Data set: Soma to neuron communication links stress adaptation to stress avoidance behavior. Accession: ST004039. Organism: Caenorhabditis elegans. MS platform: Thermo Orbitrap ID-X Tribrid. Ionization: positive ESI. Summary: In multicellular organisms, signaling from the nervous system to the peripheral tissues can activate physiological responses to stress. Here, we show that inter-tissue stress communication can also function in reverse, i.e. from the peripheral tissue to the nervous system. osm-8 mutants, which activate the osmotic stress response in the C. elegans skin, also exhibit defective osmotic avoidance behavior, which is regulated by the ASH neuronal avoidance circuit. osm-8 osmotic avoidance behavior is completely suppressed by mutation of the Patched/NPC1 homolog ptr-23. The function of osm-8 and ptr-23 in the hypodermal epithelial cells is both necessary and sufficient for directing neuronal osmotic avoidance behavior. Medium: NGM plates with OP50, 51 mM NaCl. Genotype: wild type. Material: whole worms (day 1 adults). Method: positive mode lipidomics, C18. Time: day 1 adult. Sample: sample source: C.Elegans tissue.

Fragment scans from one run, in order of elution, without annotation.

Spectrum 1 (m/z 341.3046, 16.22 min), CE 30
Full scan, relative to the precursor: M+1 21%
57.0699 | 28.6
71.0854 | 40.7
95.0854 | 22.4
97.0643 | 24.8
109.1013 | 18.5
123.0802 | 23.2
205.1949 | 20.2
341.3018 | 100.0

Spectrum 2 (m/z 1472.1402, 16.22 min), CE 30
325.2761 | 37.0
372.6635 | 24.1
615.5702 | 100.0
882.0802 | 28.6
1186.5056 | 28.7

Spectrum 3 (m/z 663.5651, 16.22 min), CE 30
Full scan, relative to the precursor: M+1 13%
71.0859 | 2.5
81.0700 | 3.7
85.1008 | 2.1
95.0857 | 2.5
117.0699 | 2.3
121.1015 | 3.2
202.1681 | 3.6
268.2164 | 2.2
286.2258 | 2.5
337.2777 | 2.1
341.3046 | 3.4
342.3093 | 14.0
343.3109 | 11.5
344.3132 | 2.3
365.3047 | 2.0
439.2037 | 24.1
495.2654 | 100.0
495.3590 | 3.9
496.2682 | 10.8
551.3281 | 53.2
552.3336 | 6.6
607.3892 | 19.6
608.4012 | 2.3
628.5441 | 2.6

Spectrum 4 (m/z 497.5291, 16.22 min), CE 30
59.0601 | 100.0
133.0861 | 91.8
136.1747 | 54.4
309.9287 | 65.6

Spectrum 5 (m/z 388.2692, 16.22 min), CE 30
60.8053 | 21.8
62.9138 | 21.1
78.7641 | 19.0
88.1115 | 100.0
108.4870 | 18.7
115.8249 | 20.2

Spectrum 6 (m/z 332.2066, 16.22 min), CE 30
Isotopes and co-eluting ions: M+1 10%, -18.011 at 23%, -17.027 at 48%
88.1121 | 100.0
101.0596 | 56.1
167.9944 | 51.2
190.9510 | 54.4

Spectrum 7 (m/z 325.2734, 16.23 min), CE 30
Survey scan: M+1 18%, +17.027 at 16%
57.1609 | 32.9
64.6133 | 32.8
66.5505 | 32.5
70.3866 | 34.1
116.7145 | 35.0
230.2898 | 35.0
325.2755 | 100.0

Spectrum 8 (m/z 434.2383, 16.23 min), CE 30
84.9631 | 46.8
88.1120 | 100.0
97.0648 | 45.2
175.1423 | 55.1
300.8195 | 46.7
320.3338 | 48.1

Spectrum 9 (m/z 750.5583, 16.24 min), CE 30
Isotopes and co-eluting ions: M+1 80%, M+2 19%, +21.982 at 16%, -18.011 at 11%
88.1119 | 100.0
96.7519 | 3.5
184.6614 | 3.2
237.1136 | 3.4

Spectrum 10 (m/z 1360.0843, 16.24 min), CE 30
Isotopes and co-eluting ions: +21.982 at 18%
178.4255 | 100.0
366.5573 | 81.2
466.5721 | 90.3
664.1419 | 90.2

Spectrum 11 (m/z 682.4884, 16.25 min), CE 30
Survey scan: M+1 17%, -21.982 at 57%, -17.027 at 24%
77.8548 | 52.0
79.7189 | 63.9
119.4437 | 50.9
133.0345 | 55.2
133.0536 | 58.7
305.3877 | 59.0
682.4880 | 100.0

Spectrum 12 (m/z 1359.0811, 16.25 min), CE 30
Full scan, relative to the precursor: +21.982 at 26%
170.5489 | 100.0
867.8765 | 91.6
954.9893 | 93.4

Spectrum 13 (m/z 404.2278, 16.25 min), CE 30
88.1119 | 100.0
95.9809 | 37.7
97.0646 | 38.5
157.1821 | 36.3
273.2805 | 35.0
325.3109 | 37.3

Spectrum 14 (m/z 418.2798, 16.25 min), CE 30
58.2930 | 39.8
59.0601 | 35.2
88.1121 | 100.0
112.7538 | 33.6
163.3801 | 34.8
194.3692 | 38.9
244.8059 | 38.1

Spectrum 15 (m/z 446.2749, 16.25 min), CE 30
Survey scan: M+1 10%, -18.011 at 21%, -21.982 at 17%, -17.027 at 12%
88.1120 | 100.0
93.7191 | 25.7
102.1272 | 34.5

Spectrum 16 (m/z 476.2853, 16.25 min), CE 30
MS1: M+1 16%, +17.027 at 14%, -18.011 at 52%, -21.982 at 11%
59.0603 | 58.4
88.1121 | 100.0
265.9305 | 49.8
266.8827 | 45.0
380.0881 | 47.7

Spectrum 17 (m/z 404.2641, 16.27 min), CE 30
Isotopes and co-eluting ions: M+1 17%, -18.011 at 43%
57.4959 | 27.4
59.0603 | 46.2
72.2315 | 37.0
88.1120 | 100.0
121.7034 | 27.2

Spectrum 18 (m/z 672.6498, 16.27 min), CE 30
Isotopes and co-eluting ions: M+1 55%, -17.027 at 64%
83.0852 | 64.7
85.1011 | 62.6
89.0597 | 94.2
97.1008 | 66.3
111.1162 | 73.6
113.0592 | 50.8
125.1323 | 58.5
133.0859 | 100.0
172.0649 | 44.6
177.1113 | 43.0

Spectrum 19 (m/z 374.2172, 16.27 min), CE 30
53.3116 | 51.9
88.1120 | 100.0
117.1867 | 50.9
134.5190 | 57.3
243.3493 | 62.0
333.2742 | 54.9

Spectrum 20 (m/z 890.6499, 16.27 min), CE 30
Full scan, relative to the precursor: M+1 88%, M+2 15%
95.0851 | 59.7
109.1015 | 100.0
121.1010 | 60.3
123.1173 | 77.2
149.1330 | 62.5
184.0736 | 85.6
191.8125 | 42.8
219.7901 | 46.9

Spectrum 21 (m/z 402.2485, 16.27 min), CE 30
88.1120 | 100.0
102.1278 | 43.2
103.1276 | 35.0
200.8847 | 35.1
216.7636 | 38.8

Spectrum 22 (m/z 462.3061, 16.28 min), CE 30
50.0854 | 38.9
65.5139 | 31.1
70.0109 | 30.7
88.1120 | 100.0
102.1277 | 69.0
133.5386 | 36.8
162.7202 | 33.4

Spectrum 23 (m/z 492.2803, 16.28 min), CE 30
61.7095 | 18.6
88.1121 | 23.9
89.2870 | 18.3
102.1275 | 100.0
376.0716 | 21.3

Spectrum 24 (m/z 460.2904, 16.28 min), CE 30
57.9435 | 26.6
59.0602 | 50.5
88.1119 | 75.8
119.0852 | 71.8
159.0650 | 100.0
177.7983 | 28.3
383.3167 | 58.6

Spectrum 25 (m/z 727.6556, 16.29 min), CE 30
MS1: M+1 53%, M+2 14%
84.2146 | 75.7
213.9093 | 68.8
292.4066 | 66.3
514.2343 | 100.0

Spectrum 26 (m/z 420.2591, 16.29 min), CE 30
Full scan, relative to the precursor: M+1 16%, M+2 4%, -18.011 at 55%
50.4949 | 93.7
99.0436 | 96.7
100.6860 | 100.0
130.2965 | 99.3

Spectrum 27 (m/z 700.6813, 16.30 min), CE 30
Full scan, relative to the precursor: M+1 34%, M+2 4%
141.8615 | 74.9
254.7883 | 97.0
544.3588 | 100.0
559.2606 | 82.5

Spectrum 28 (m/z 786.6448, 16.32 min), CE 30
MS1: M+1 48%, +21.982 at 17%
149.9612 | 5.1
184.0731 | 100.0
250.2523 | 33.8
631.5729 | 5.3
645.5838 | 8.8

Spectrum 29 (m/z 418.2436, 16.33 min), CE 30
65.9781 | 41.2
88.1118 | 100.0
135.2616 | 36.8
235.6255 | 37.3

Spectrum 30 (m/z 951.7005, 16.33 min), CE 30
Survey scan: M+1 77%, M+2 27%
127.0395 | 18.9
198.0526 | 25.8
250.2526 | 100.0
268.2646 | 18.7
282.0719 | 37.8
300.0837 | 51.3
616.6094 | 45.4
634.6113 | 24.7
663.7506 | 18.1

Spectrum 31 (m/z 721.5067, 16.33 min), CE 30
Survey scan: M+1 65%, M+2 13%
78.0795 | 88.1
116.3567 | 83.6
579.5588 | 100.0

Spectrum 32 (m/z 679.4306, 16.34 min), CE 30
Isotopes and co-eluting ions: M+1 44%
399.1162 | 5.5
400.1203 | 2.8
455.1797 | 20.1
456.1837 | 19.3
495.2674 | 3.2
511.2427 | 63.0
512.2460 | 100.0
513.2442 | 5.9
551.3248 | 2.5
567.3065 | 2.4
568.3058 | 6.7
607.3972 | 2.3

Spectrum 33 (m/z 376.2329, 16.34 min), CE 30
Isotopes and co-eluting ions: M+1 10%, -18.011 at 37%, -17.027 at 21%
59.0605 | 61.5
88.1123 | 91.3
97.0650 | 74.7
99.0439 | 100.0
103.1078 | 73.0
288.6946 | 68.8

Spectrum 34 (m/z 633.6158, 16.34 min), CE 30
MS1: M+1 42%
80.2988 | 100.0
97.8160 | 87.8
232.6442 | 83.3
301.9991 | 97.9

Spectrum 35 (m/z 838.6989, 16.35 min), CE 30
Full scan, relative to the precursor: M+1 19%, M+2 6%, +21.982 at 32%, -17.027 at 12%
104.1068 | 2.1
184.0730 | 100.0
185.0765 | 28.4
186.0777 | 17.3
187.0810 | 2.8

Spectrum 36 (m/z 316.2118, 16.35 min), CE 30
62.0789 | 74.2
76.9080 | 82.8
84.0335 | 79.7
132.0421 | 71.7
199.9212 | 72.6
316.2076 | 100.0

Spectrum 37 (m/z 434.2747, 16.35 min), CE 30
71.8794 | 32.9
73.1027 | 35.8
88.1119 | 100.0
97.0641 | 40.6
141.1464 | 34.4
152.8597 | 36.3
338.6900 | 36.3
420.4979 | 33.1

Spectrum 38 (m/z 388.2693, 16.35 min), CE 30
51.2105 | 29.1
77.9043 | 29.5
79.1666 | 32.8
88.1119 | 100.0
114.2392 | 32.7
377.4266 | 33.4

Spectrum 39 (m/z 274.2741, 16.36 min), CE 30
77.0042 | 13.0
116.1386 | 14.8
117.9977 | 14.4
137.0061 | 13.7
153.1561 | 13.2
155.1095 | 11.7
274.2734 | 100.0

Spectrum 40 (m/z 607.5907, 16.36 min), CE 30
65.0754 | 19.7
128.8507 | 21.0
300.0456 | 19.9
300.2605 | 51.3
346.3333 | 30.4
347.3365 | 48.1
348.3409 | 35.9
398.1686 | 19.1
439.2039 | 47.3
443.1922 | 22.7
495.2653 | 100.0
572.5577 | 63.4

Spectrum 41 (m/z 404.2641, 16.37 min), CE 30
74.0963 | 83.5
88.1118 | 100.0
99.0442 | 71.8
119.0855 | 68.1
127.8314 | 83.2
297.0599 | 79.6
369.6873 | 73.1
393.0699 | 71.1

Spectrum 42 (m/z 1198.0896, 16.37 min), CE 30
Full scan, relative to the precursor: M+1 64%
315.0665 | 21.3
492.3611 | 20.7
536.6398 | 26.9
610.5405 | 100.0

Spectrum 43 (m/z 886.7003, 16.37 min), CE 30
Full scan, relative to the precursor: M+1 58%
184.0731 | 100.0
711.2045 | 3.9
750.3233 | 4.0
813.6535 | 3.4
828.6446 | 6.0
831.8082 | 3.6

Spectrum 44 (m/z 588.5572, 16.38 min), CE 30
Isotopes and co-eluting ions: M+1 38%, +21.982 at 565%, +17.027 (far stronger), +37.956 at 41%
158.5439 | 72.4
187.0056 | 76.7
299.2594 | 100.0
346.3290 | 88.2

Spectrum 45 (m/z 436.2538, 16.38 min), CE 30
57.0698 | 15.5
88.8893 | 10.3
149.0228 | 100.0
167.0340 | 29.3
267.2830 | 11.5

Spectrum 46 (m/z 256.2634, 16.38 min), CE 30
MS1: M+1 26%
74.9934 | 15.7
82.1540 | 14.3
256.2629 | 100.0

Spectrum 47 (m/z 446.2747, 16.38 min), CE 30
88.1121 | 100.0
94.1158 | 38.8
102.1279 | 60.6
284.7341 | 37.6
311.2588 | 39.2

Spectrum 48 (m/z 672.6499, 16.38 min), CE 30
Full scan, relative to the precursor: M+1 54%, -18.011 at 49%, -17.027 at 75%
89.0596 | 100.0
89.0752 | 40.6
133.0861 | 84.9
177.1120 | 38.6
207.1884 | 36.8
483.4960 | 45.0
572.3291 | 40.0

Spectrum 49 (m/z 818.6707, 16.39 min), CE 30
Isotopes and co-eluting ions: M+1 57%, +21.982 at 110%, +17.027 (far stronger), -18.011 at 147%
184.0731 | 100.0
250.2541 | 21.3
268.2644 | 38.4
435.6760 | 17.4
638.6039 | 77.1

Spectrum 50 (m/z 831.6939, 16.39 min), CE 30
88.1125 | 4.2
118.0385 | 3.1
125.0002 | 2.7
184.0730 | 100.0
185.0766 | 6.4
186.0781 | 6.8
230.9964 | 2.8
525.6851 | 2.6
604.5799 | 5.0

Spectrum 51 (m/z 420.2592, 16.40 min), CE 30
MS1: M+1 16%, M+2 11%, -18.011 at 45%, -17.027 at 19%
54.7211 | 91.6
55.5920 | 96.5
78.7958 | 98.7
111.0809 | 100.0
116.1238 | 90.8
409.7747 | 92.5
